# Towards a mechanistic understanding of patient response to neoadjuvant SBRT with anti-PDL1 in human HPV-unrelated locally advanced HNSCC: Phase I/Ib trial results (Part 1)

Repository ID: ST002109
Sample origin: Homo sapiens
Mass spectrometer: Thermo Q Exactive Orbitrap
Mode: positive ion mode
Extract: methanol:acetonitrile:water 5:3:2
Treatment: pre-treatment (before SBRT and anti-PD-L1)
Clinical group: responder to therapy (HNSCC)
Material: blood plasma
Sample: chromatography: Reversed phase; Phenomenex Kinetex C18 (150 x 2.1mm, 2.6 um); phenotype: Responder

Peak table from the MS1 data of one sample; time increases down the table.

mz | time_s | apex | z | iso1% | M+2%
261.961 | 35 | 3.1e5 | - | - | -
662.852 | 35 | 2.8e5 | - | - | -
146.165 | 35 | 1.1e5 | - | - | -
688.857 | 35 | 1.1e5 | - | - | -
855.814 | 35 | 9.6e4 | - | - | -
309.130 | 36 | 3.7e5 | - | - | -
802.336 | 36 | 3.0e5 | - | - | -
597.873 | 36 | 2.8e5 | - | - | -
730.838 | 36 | 2.7e5 | - | - | -
793.845 | 36 | 2.6e5 | - | - | -
798.826 | 36 | 2.6e5 | - | - | -
734.349 | 36 | 2.5e5 | - | - | -
700.356 | 36 | 2.3e5 | - | - | -
292.914 | 36 | 2.1e5 | - | - | -
809.821 | 36 | 2.0e5 | - | - | -
952.818 | 36 | 1.9e5 | - | - | -
440.870 | 36 | 1.7e5 | - | - | -
810.825 | 36 | 1.7e5 | - | - | -
508.857 | 36 | 1.6e5 | - | - | -
372.883 | 36 | 1.5e5 | - | - | -
195.099 | 36 | 1.2e5 | - | - | -
963.815 | 36 | 1.1e5 | - | - | -
787.828 | 36 | 9.6e4 | - | - | -
301.141 | 36 | 3.6e5 | - | - | -
337.074 | 36 | 3.6e5 | - | - | -
633.149 | 36 | 3.4e5 | - | - | -
313.035 | 36 | 3.4e5 | - | - | -
474.940 | 36 | 2.9e5 | - | - | -
971.803 | 36 | 2.8e5 | - | - | -
259.064 | 36 | 2.5e5 | - | - | -
634.150 | 36 | 2.4e5 | - | - | -
768.342 | 36 | 2.3e5 | - | - | -
406.952 | 36 | 2.3e5 | - | - | -
678.902 | 36 | 2.1e5 | - | - | -
884.830 | 36 | 2.0e5 | - | - | -
542.927 | 36 | 2.0e5 | - | - | -
836.330 | 36 | 2.0e5 | 2 | 59 | -
575.105 | 36 | 1.9e5 | 1 | 57 | 65
725.858 | 36 | 1.9e5 | - | - | -
449.010 | 36 | 1.9e5 | - | - | -
